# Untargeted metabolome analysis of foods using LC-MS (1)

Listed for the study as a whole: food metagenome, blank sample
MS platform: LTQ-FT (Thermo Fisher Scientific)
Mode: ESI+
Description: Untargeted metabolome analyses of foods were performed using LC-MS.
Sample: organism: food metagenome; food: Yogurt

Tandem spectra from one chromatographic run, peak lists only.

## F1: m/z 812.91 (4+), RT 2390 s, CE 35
strong (>30%): 559.530 710.967 1048.280 1065.798 1117.593
medium (5-30%): 475.312 687.208 767.080 786.366 834.485 908.761 949.539 973.927 974.735 993.955 1021.747 1030.009 1030.667 1066.744 1118.675 1149.964 1207.406 1901.655 1934.481 1935.839 1941.094 1966.835 1975.745

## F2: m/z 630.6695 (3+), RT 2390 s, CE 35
strong (>30%): 587.173 806.726 880.256
medium (5-30%): 538.134 577.818 707.210 771.178
weak (<5%): 574.243 588.003 601.800 615.610 619.030 787.738 796.848 807.673 860.658 881.169

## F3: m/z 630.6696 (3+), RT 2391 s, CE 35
strong (>30%): 538.062 587.110 806.655 880.166
medium (5-30%): 574.144 577.765 706.924 771.153
weak (<5%): 279.305 478.289 601.724 615.442 787.545 860.760 881.290

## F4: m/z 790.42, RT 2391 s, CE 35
strong (>30%): 625.459 643.327 720.169 757.086
medium (5-30%): 429.319 463.109 508.232 512.187 526.306 530.365 544.362 576.347 607.276 615.371 749.775 772.432
weak (<5%): 401.278 411.134 431.287 490.238 494.081 524.244 579.363 580.311 597.362 598.389 702.201 754.408

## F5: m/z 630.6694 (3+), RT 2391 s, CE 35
strong (>30%): 587.222 806.730 880.318
medium (5-30%): 538.226 574.217 577.810 707.214 771.226
weak (<5%): 601.910 615.660 666.512 787.487 807.705 860.790 1854.098

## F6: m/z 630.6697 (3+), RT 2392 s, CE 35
strong (>30%): 587.170 806.689 880.180
medium (5-30%): 538.127 574.242 577.709 707.148 771.117
weak (<5%): 601.766 615.658 618.993 787.568 860.567

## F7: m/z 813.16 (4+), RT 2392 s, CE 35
strong (>30%): 559.571 710.945 786.481 908.898 983.593 1048.271 1065.557 1066.278 1117.609
medium (5-30%): 417.851 643.393 687.327 767.018 834.508 835.629 949.570 994.009 1021.840 1030.307 1118.593 1149.843 1207.391 1907.606 1962.273 1977.880 1988.455 1993.183 1999.856

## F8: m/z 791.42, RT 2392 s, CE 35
strong (>30%): 625.327 626.329 643.309 644.430
medium (5-30%): 429.206 508.228 512.166 513.212 526.189 530.343 544.304 545.308 576.302 598.401 607.372 608.373 615.334 772.387 773.438
weak (<5%): 411.321 463.189 490.236 527.297 577.354 580.263 597.315 754.412 757.709

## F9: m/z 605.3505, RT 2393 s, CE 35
strong (>30%): 482.221 500.203 587.407
medium (5-30%): 369.041 387.248 419.264 464.227 472.375
weak (<5%): 306.055 351.220 454.252 569.420

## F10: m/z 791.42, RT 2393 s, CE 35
strong (>30%): 625.349 643.344
medium (5-30%): 429.201 508.201 512.346 526.284 530.285 544.290 545.334 576.339 607.298 608.405 615.337 626.358 644.443 772.439 773.561
weak (<5%): 411.291 463.349 490.208 511.735 513.259 527.248 580.366 597.261 598.354 616.474 754.391

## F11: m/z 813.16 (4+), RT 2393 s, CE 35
strong (>30%): 559.394 711.002 908.861 983.716 1048.342 1065.844
medium (5-30%): 560.159 643.411 687.443 690.410 767.110 779.447 786.491 834.528 835.566 949.503 953.131 994.027 1021.821 1030.018 1030.811 1066.684 1117.552 1118.646 1149.892 1207.112 1207.762 1956.359

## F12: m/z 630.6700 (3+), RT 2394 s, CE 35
strong (>30%): 587.317 806.769 880.301
medium (5-30%): 538.260 574.300 577.933 602.071 707.218 771.233 807.579 881.124
weak (<5%): 279.121 581.597 772.087 787.566

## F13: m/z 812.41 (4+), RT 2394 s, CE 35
strong (>30%): 710.859 1117.569 1937.339 1962.485 1974.488 1978.678 1998.149
medium (5-30%): 559.498 566.471 786.070 794.489 908.635 938.109 1015.692 1030.078 1047.989 1065.636 1066.288 1149.881 1844.282 1911.220 1976.947 1980.143 1981.945 1992.736 1993.761 1997.495 1999.704

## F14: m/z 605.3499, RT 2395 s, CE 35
strong (>30%): 482.218 500.301
medium (5-30%): 369.250 387.249 419.315 464.255 472.377 587.396
weak (<5%): 351.123 454.227 569.347

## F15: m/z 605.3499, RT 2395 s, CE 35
strong (>30%): 482.210 500.220 587.302
medium (5-30%): 369.078 387.219 419.267 464.155 472.348 483.220 501.237 588.325
weak (<5%): 306.163 351.224 370.127 454.329 465.266 569.277

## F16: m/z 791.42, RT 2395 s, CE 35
strong (>30%): 625.333 643.300
medium (5-30%): 429.266 463.203 508.234 512.205 513.301 526.246 530.245 544.299 545.424 576.352 597.370 607.305 608.361 615.372 626.356 644.429 754.354 772.417 773.544
weak (<5%): 411.250 490.221 524.252 527.247 577.394 580.370 598.390

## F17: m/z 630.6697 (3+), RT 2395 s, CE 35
strong (>30%): 587.200 806.732 880.305
medium (5-30%): 538.290 574.258 577.832 587.864 615.494 707.211 771.316 772.205 807.617 881.105
weak (<5%): 602.103 708.138 787.397 788.015 796.579 860.549

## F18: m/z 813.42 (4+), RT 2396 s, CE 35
strong (>30%): 559.544 643.509 711.026 786.572 983.605 1048.085 1065.617 1066.333 1117.621
medium (5-30%): 475.376 687.306 690.509 739.973 767.147 834.568 908.681 909.298 949.430 994.199 1022.057 1030.470 1048.734 1118.701 1149.937 1207.526 1208.387 1995.533 1999.139

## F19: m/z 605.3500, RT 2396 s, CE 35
strong (>30%): 482.227 500.207 587.380
medium (5-30%): 369.106 387.321 419.254 464.186 472.317
weak (<5%): 306.166 351.117 454.210 569.278

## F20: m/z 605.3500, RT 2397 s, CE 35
strong (>30%): 482.224 500.235 587.323
medium (5-30%): 369.106 387.232 419.270 464.201 465.239 472.316 483.221 501.301 588.435
weak (<5%): 300.153 306.104 351.122 370.129 454.233 569.282

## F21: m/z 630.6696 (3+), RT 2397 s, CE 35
strong (>30%): 587.340 806.453 807.200 880.317
medium (5-30%): 538.241 577.889 707.258 771.274 881.107
weak (<5%): 573.970 574.588 602.065 615.689 772.115 787.779 796.791 808.190 861.083 881.709

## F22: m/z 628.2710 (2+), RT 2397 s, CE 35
strong (>30%): 570.623 579.468
medium (5-30%): 485.336 494.498 497.461 511.900 513.906 520.517 522.297 525.351 540.474 561.755 562.792 571.529 576.440 582.449 605.487 609.491 610.609 619.486 746.488 817.411 944.555 945.473 1042.461 1050.579 1067.482 1068.489

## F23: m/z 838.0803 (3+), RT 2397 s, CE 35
strong (>30%): 1086.549 1087.313
medium (5-30%): 341.297 742.653 1013.389 1135.417 1136.426 1850.269 1977.241
weak (<5%): 488.448 757.400 939.699 1014.366 1029.490 1030.563 1077.827 1078.747 1127.418 1902.564 1925.957 1971.522 1993.690 1998.635

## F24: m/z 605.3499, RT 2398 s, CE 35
strong (>30%): 482.243 500.206 587.332
medium (5-30%): 369.098 387.180 419.222 464.206 465.326 472.372 483.285 501.215 588.356
weak (<5%): 306.113 351.127 370.172 454.285 569.240

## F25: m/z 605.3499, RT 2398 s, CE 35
strong (>30%): 482.329 483.255 484.242 501.283 502.264 588.318 589.467
medium (5-30%): 369.086 370.046 371.177 388.219 389.218 420.348 421.246 464.093 465.179 466.291 473.478 500.293
weak (<5%): 200.984 351.079 352.162 387.186 419.281 455.303 456.323 474.426 571.156

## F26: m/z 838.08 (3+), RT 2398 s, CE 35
strong (>30%): 1086.602 1087.229
medium (5-30%): 341.234 742.615 1013.240 1029.535 1135.285 1136.349 1979.901 1992.388
weak (<5%): 488.404 757.336 939.534 947.672 1078.063 1088.303 1896.932 1952.290

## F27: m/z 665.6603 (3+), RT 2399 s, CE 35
strong (>30%): 389.403 579.212 600.854 746.169 777.499 868.284
medium (5-30%): 380.414 453.935 487.053 533.375 536.303 610.099 653.936 714.361 778.555 906.591 916.418 1071.542 1200.604 1201.603 1218.656 1962.023 1972.288 1996.678
weak (<5%): 459.201 573.172 819.792 1219.581

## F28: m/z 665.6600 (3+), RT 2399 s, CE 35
strong (>30%): 389.301 579.106 600.817 746.076 777.509 868.097
medium (5-30%): 380.279 453.795 479.882 487.216 533.445 536.247 609.890 653.744 714.446 906.641 916.107 925.043 1071.551 1200.554 1201.571 1218.614 1850.505 1985.303
weak (<5%): 1089.616 1939.543 1953.643 1991.902

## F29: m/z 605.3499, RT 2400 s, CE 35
strong (>30%): 482.328 483.276 484.222 501.268 502.351 588.338 589.360
medium (5-30%): 369.109 370.102 371.112 388.293 389.295 420.260 421.356 464.147 465.199 466.227 473.344 500.176
weak (<5%): 306.195 307.339 387.254 419.314 455.174 456.337 474.297 570.427 571.226

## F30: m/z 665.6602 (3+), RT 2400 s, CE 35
strong (>30%): 389.370 579.234 600.973 746.169 777.497 868.052 1952.111
medium (5-30%): 453.813 479.965 487.061 533.371 536.362 610.070 653.843 714.482 778.445 868.661 906.525 916.373 925.248 1200.528 1201.701 1218.695 1908.823 1915.592 1917.015 1968.424 1988.009

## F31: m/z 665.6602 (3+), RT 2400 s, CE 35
strong (>30%): 389.272 579.116 746.029 777.526 868.156
medium (5-30%): 380.336 453.847 459.065 479.883 487.168 533.427 536.362 600.871 609.886 653.747 714.456 906.522 916.123 924.986 958.534 1071.548 1200.605 1201.501 1218.631 1939.332 1955.858 1983.306 1993.472

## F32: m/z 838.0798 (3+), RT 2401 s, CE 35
strong (>30%): 1086.587 1087.221
medium (5-30%): 341.282 742.662 1013.359 1029.631 1135.368 1970.579
weak (<5%): 488.477 757.577 939.870 1078.140 1136.261 1989.201 1993.198 1997.205

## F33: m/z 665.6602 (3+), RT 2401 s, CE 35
strong (>30%): 389.422 579.313 746.242 777.533 868.331
medium (5-30%): 454.007 487.097 533.415 536.393 600.951 610.177 654.219 714.543 747.040 778.529 869.108 906.441 916.331 1071.470 1200.567 1201.554 1218.596
weak (<5%): 459.130 552.049 925.395 1973.488 1988.211 1995.164

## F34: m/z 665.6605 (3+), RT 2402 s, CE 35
strong (>30%): 389.364 579.200 746.232 777.478 868.043
medium (5-30%): 380.419 453.956 487.043 536.409 580.082 600.970 609.995 654.022 714.472 778.510 868.673 906.441 916.331 1071.491 1200.610 1201.618 1941.998 1956.961 1967.415 1969.906 1976.762 1987.163 1996.835

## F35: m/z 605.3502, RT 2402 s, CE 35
strong (>30%): 482.335 483.275 484.209 501.254 502.268 588.408 589.339
medium (5-30%): 369.085 370.053 371.157 388.201 389.202 420.422 464.049 465.219 466.257 474.475 500.278
weak (<5%): 288.294 301.218 307.180 387.322 419.414 421.307 456.252 472.221 473.411 571.373

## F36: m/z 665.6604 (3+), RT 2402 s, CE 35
strong (>30%): 389.304 579.109 600.897 746.117 777.492 868.123
medium (5-30%): 453.775 459.086 479.798 487.060 533.440 536.409 601.628 609.811 653.656 680.406 714.487 875.462 906.520 916.058 1071.585 1089.658 1200.539 1218.578 1923.521 1972.206 1975.640 1979.998

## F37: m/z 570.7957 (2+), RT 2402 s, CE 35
strong (>30%): 439.852 634.467 878.524
medium (5-30%): 245.187 263.031 507.208 635.508 879.589
weak (<5%): 235.172 441.153 781.619

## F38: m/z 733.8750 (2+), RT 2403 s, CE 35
strong (>30%): 1223.683 1224.659
medium (5-30%): 244.201 603.870 661.017 1059.598 1060.677 1205.742
weak (<5%): 598.615 647.041 652.732 695.369 716.766 909.638 963.461 1110.580 1206.723

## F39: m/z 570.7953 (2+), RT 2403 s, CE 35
strong (>30%): 439.903 878.521
medium (5-30%): 507.240 634.439 879.579
weak (<5%): 235.141 245.072 263.016 317.761 441.151 521.417 635.493

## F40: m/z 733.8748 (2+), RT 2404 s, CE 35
strong (>30%): 1223.661 1224.772
medium (5-30%): 244.168 612.352 652.139 724.641 772.427 909.532 1059.593 1060.654 1110.600 1205.838 1206.814
weak (<5%): 357.310 408.176 530.807 603.820 613.028 653.000 661.195 695.479 703.969 725.728 837.004 945.738 963.625 1023.615 1207.572

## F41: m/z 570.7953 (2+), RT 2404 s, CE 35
strong (>30%): 439.858 440.478 634.421 878.505
medium (5-30%): 245.107 263.019 507.212 635.448 879.453
weak (<5%): 235.118 479.191 521.286 880.554

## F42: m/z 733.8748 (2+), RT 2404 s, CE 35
strong (>30%): 1223.657 1224.698
medium (5-30%): 244.084 603.784 652.243 661.041 725.459 963.534 1059.599 1060.577 1205.618 1206.688 1225.738
weak (<5%): 408.254 604.482 612.387 695.413 716.670 724.774 772.458 909.355 964.639 1110.452 1111.452 1207.533

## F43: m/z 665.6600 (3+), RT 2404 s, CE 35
strong (>30%): 389.287 579.307 746.255 777.495 868.287
medium (5-30%): 390.019 453.906 487.123 533.457 536.420 600.966 610.017 633.651 653.862 714.605 747.083 778.607 869.238 906.521 915.999 916.746 925.249 1071.397 1200.713 1201.560 1218.649 1955.495 1993.328

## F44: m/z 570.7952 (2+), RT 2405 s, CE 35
strong (>30%): 439.886 634.456 878.484
medium (5-30%): 245.120 263.060 507.306 635.476 879.626
weak (<5%): 217.054 235.073 479.359 521.452 781.446

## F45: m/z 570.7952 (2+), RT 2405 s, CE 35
strong (>30%): 439.825 440.460 634.390 878.507
medium (5-30%): 245.059 262.984 507.089 635.437 879.519
weak (<5%): 217.163 235.069 431.413 521.405 679.099 781.549 880.594

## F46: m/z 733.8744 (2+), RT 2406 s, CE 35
strong (>30%): 1223.717 1224.777
medium (5-30%): 244.144 603.622 646.977 963.553 1059.631 1060.713 1205.661 1206.831
weak (<5%): 408.307 612.432 660.888 661.550 716.467 725.232 836.247 909.651 1110.642

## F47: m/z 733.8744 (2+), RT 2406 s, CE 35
strong (>30%): 1223.692 1224.700
medium (5-30%): 244.169 603.888 652.380 661.213 725.213 963.584 1059.640 1206.630 1225.830
weak (<5%): 408.239 604.576 612.461 647.149 700.462 707.617 816.655 836.597 909.548 964.621 1060.771 1061.627 1110.599 1205.471 1207.685

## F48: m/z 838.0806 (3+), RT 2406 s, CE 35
strong (>30%): 1086.915 1087.714
medium (5-30%): 341.222 742.664 1013.362 1135.447 1136.361
weak (<5%): 488.383 757.452 948.003 1014.329 1029.545 1932.806 1978.297 1988.755 1994.497

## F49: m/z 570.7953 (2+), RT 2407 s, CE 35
strong (>30%): 439.986
medium (5-30%): 263.118 634.455 635.402 878.507 879.521
weak (<5%): 235.141 245.107 440.922 507.214 781.440

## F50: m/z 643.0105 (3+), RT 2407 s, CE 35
strong (>30%): 631.714 818.577 819.224
medium (5-30%): 292.095 635.554 685.290 790.305
weak (<5%): 274.983 349.162 522.150 579.190 613.450 625.722 626.862 791.159 810.006 810.833 820.324 874.663

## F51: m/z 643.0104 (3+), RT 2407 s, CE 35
strong (>30%): 818.777
medium (5-30%): 292.088 631.655 790.251
weak (<5%): 275.049 521.884 625.646 635.571 685.281 810.315 819.933
